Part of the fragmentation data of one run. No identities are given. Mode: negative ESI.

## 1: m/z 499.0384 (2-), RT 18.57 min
DOMINANT (above 33% of base peak): 215.299; 453.032 | INTERMEDIATE (8-33%): 51.489; 61.005; 61.178; 61.380; 67.896; 109.829; 213.014; 215.266; 259.434; 399.118; 472.740

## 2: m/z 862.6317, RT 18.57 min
DOMINANT (above 33% of base peak): 61.000; 213.014; 303.285; 376.788; 464.993; 710.176

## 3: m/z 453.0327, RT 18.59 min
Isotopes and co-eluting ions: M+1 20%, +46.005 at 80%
DOMINANT (above 33% of base peak): 213.014; 453.032 | INTERMEDIATE (8-33%): 143.011 | MINOR (below 8%): 80.102; 80.870; 260.211

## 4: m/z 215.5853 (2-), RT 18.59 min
DOMINANT (above 33% of base peak): 125.872; 157.862; 218.924 | INTERMEDIATE (8-33%): 95.273; 122.893; 128.994; 166.993; 194.988; 218.946; 222.205

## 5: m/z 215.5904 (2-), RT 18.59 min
DOMINANT (above 33% of base peak): 125.872; 157.862; 217.333 | INTERMEDIATE (8-33%): 58.559; 60.708; 122.893; 166.992; 186.895; 194.987; 217.308

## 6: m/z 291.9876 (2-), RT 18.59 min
DOMINANT (above 33% of base peak): 228.025; 291.987 | INTERMEDIATE (8-33%): 217.324 | MINOR (below 8%): 60.708

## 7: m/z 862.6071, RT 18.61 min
DOMINANT (above 33% of base peak): 60.999; 61.002; 213.014; 231.955; 274.196

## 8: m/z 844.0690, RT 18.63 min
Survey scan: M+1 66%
DOMINANT (above 33% of base peak): 61.005; 78.541; 104.691; 111.303; 122.214; 319.405; 390.029; 472.167

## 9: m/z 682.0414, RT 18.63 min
DOMINANT (above 33% of base peak): 61.003; 81.892; 213.013; 240.855; 327.775; 330.210; 332.829; 341.362; 391.140; 453.029; 682.039

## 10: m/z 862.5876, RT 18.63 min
DOMINANT (above 33% of base peak): 61.002; 133.150; 258.036; 258.071; 302.235; 805.778

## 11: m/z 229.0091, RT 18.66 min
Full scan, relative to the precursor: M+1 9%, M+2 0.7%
DOMINANT (above 33% of base peak): 229.009

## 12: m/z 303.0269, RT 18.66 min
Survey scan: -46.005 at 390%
DOMINANT (above 33% of base peak): 217.148; 257.021 | INTERMEDIATE (8-33%): 137.150; 197.230; 216.990; 254.983; 282.980

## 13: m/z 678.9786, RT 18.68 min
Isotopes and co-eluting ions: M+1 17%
DOMINANT (above 33% of base peak): 166.992 | INTERMEDIATE (8-33%): 255.021; 314.986; 446.068

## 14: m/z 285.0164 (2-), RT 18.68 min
DOMINANT (above 33% of base peak): 217.431; 257.021 | INTERMEDIATE (8-33%): 60.702; 64.825; 116.042; 139.090; 145.917; 171.934; 244.982; 264.990 | MINOR (below 8%): 71.119; 83.727; 240.675

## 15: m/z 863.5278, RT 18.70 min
DOMINANT (above 33% of base peak): 60.999; 119.851; 213.014; 302.193; 391.947; 424.191; 435.021; 583.962

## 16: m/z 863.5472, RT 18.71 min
DOMINANT (above 33% of base peak): 213.014 | INTERMEDIATE (8-33%): 193.007; 347.013; 367.017; 435.021 | MINOR (below 8%): 257.004; 327.006; 387.024; 580.054; 682.044

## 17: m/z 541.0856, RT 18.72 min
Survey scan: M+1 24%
DOMINANT (above 33% of base peak): 213.014; 497.096 | INTERMEDIATE (8-33%): 52.893; 65.901; 255.917; 302.195

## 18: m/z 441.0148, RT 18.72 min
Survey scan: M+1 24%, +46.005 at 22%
DOMINANT (above 33% of base peak): 441.016 | INTERMEDIATE (8-33%): 61.003; 302.190 | MINOR (below 8%): 52.056; 58.023

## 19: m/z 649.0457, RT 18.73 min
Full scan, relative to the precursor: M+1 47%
DOMINANT (above 33% of base peak): 649.043 | INTERMEDIATE (8-33%): 54.930; 60.998; 61.001; 82.034; 96.093; 269.951; 357.036; 435.019

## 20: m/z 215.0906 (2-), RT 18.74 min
DOMINANT (above 33% of base peak): 122.893; 125.872; 157.863; 166.992; 186.896; 194.987; 217.309 | INTERMEDIATE (8-33%): 51.206; 60.711; 72.064; 75.608; 133.973

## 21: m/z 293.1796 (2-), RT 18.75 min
DOMINANT (above 33% of base peak): 96.959; 293.179 | INTERMEDIATE (8-33%): 217.305; 229.028 | MINOR (below 8%): 57.110; 60.708; 89.569; 100.415; 117.832; 193.158; 258.794; 272.998

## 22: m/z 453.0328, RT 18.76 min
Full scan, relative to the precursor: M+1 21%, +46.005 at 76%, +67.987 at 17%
DOMINANT (above 33% of base peak): 213.014; 453.034 | INTERMEDIATE (8-33%): 143.010; 247.777

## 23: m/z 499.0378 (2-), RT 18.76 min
DOMINANT (above 33% of base peak): 218.833; 453.032 | INTERMEDIATE (8-33%): 62.736; 91.180; 101.680; 102.082; 123.483; 213.014; 218.854; 307.130

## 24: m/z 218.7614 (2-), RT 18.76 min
DOMINANT (above 33% of base peak): 154.991; 198.981; 199.000 | INTERMEDIATE (8-33%): 60.653; 83.611; 117.810; 122.150; 178.992; 190.990

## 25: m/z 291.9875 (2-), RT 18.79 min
DOMINANT (above 33% of base peak): 228.025; 291.987 | MINOR (below 8%): 60.653; 218.846

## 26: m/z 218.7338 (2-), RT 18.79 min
DOMINANT (above 33% of base peak): 178.992; 190.988; 198.982; 199.000 | INTERMEDIATE (8-33%): 60.653; 71.580; 76.627; 79.992; 80.025; 89.023; 106.540; 170.987; 183.219

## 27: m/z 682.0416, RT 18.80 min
DOMINANT (above 33% of base peak): 61.000; 213.014; 302.190; 453.034; 682.046 | INTERMEDIATE (8-33%): 154.179; 227.034; 386.975

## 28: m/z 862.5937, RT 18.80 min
DOMINANT (above 33% of base peak): 61.000; 135.962; 213.014; 258.324; 296.725; 473.297; 738.747

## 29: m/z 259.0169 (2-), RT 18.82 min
DOMINANT (above 33% of base peak): 259.017 | INTERMEDIATE (8-33%): 143.010; 213.014 | MINOR (below 8%): 60.680; 163.017; 192.989; 211.016; 214.017; 217.960; 217.982; 239.013; 257.005

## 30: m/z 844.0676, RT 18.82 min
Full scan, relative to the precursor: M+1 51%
DOMINANT (above 33% of base peak): 60.725; 217.031 | INTERMEDIATE (8-33%): 74.280; 96.842; 107.026; 134.303; 217.529

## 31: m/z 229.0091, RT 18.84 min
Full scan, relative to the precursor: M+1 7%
DOMINANT (above 33% of base peak): 229.009

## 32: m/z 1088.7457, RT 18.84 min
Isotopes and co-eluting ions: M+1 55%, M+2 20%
DOMINANT (above 33% of base peak): 143.118; 155.082; 186.124; 197.129; 256.204; 299.209; 543.537; 725.379; 893.622; 1088.741

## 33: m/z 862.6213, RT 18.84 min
DOMINANT (above 33% of base peak): 213.013; 217.161; 451.048 | INTERMEDIATE (8-33%): 78.991; 115.869; 233.966

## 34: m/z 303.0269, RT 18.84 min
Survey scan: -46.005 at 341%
DOMINANT (above 33% of base peak): 217.146; 257.021 | INTERMEDIATE (8-33%): 74.987; 191.965; 282.982

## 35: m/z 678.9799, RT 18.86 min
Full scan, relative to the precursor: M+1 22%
DOMINANT (above 33% of base peak): 61.000; 166.992 | INTERMEDIATE (8-33%): 68.958; 125.025; 237.248; 314.984; 381.038; 446.850; 678.982

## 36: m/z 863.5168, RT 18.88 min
DOMINANT (above 33% of base peak): 61.000; 102.063; 213.014; 221.077; 302.240; 389.111; 422.255

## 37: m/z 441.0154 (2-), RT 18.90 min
DOMINANT (above 33% of base peak): 441.016 | INTERMEDIATE (8-33%): 60.919; 215.082; 215.107; 302.191 | MINOR (below 8%): 57.179; 113.023; 114.216; 168.902; 279.258; 370.732

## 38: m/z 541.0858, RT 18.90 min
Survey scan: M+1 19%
DOMINANT (above 33% of base peak): 213.014; 497.095 | INTERMEDIATE (8-33%): 64.955; 165.024; 195.023; 213.033; 218.929; 322.199; 423.663; 435.354

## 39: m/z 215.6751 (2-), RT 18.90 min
DOMINANT (above 33% of base peak): 60.956; 125.872; 157.862 | INTERMEDIATE (8-33%): 65.391; 87.130; 122.892; 155.779; 194.987; 213.948; 239.712

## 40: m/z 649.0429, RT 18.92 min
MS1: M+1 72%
DOMINANT (above 33% of base peak): 649.046 | INTERMEDIATE (8-33%): 60.999; 158.979; 234.889; 302.192; 376.737; 403.757; 413.420; 520.262; 568.068

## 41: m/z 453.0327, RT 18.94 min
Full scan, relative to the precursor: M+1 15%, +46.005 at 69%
DOMINANT (above 33% of base peak): 213.014; 453.033 | INTERMEDIATE (8-33%): 143.010; 147.108

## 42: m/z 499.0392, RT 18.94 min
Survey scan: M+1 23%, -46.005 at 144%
DOMINANT (above 33% of base peak): 453.033 | INTERMEDIATE (8-33%): 61.013; 66.042; 70.908; 134.997; 213.014; 231.214; 244.855; 355.101

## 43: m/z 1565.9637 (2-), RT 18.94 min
DOMINANT (above 33% of base peak): 302.238; 382.193; 504.328; 711.507; 754.531; 1127.239; 1405.926; 1581.886; 1863.497; 2877.989

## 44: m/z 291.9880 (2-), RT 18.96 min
DOMINANT (above 33% of base peak): 228.025; 291.988 | MINOR (below 8%): 217.325

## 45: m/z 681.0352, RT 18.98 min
DOMINANT (above 33% of base peak): 61.000; 71.895; 302.192; 393.175; 533.654

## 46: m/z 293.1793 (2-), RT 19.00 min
DOMINANT (above 33% of base peak): 96.959; 293.180 | INTERMEDIATE (8-33%): 217.293 | MINOR (below 8%): 60.707; 72.020; 126.420; 193.161; 228.026; 229.028; 252.987; 272.995

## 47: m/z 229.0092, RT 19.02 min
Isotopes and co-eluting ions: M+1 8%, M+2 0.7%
DOMINANT (above 33% of base peak): 229.009

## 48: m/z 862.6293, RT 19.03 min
DOMINANT (above 33% of base peak): 60.999; 61.002; 90.993; 177.171; 213.013; 302.239; 561.393; 759.157

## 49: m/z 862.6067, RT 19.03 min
DOMINANT (above 33% of base peak): 61.000; 150.089; 213.014; 302.188; 423.290

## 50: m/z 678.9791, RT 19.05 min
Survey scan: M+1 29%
DOMINANT (above 33% of base peak): 166.992; 217.043 | INTERMEDIATE (8-33%): 71.024; 140.154; 242.929; 344.360; 476.772

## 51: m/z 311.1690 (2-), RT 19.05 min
DOMINANT (above 33% of base peak): 311.169 | INTERMEDIATE (8-33%): 183.012; 217.148 | MINOR (below 8%): 60.717; 64.677; 77.699; 82.424; 87.649; 136.909; 139.636; 174.956; 196.445; 217.170; 250.995; 270.997; 290.985

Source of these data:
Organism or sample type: Mus musculus
Acquired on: Thermo Q Exactive HF-X Orbitrap
This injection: strain: C57BL/6J; extract: water/methanol/MTBE liquid-liquid partition; material: liver; genotype: p53 K316P mutant; method: reversed phase C18 lipidomics, positive/negative switching; experimental factor(s): p53 K316P m/m
Study: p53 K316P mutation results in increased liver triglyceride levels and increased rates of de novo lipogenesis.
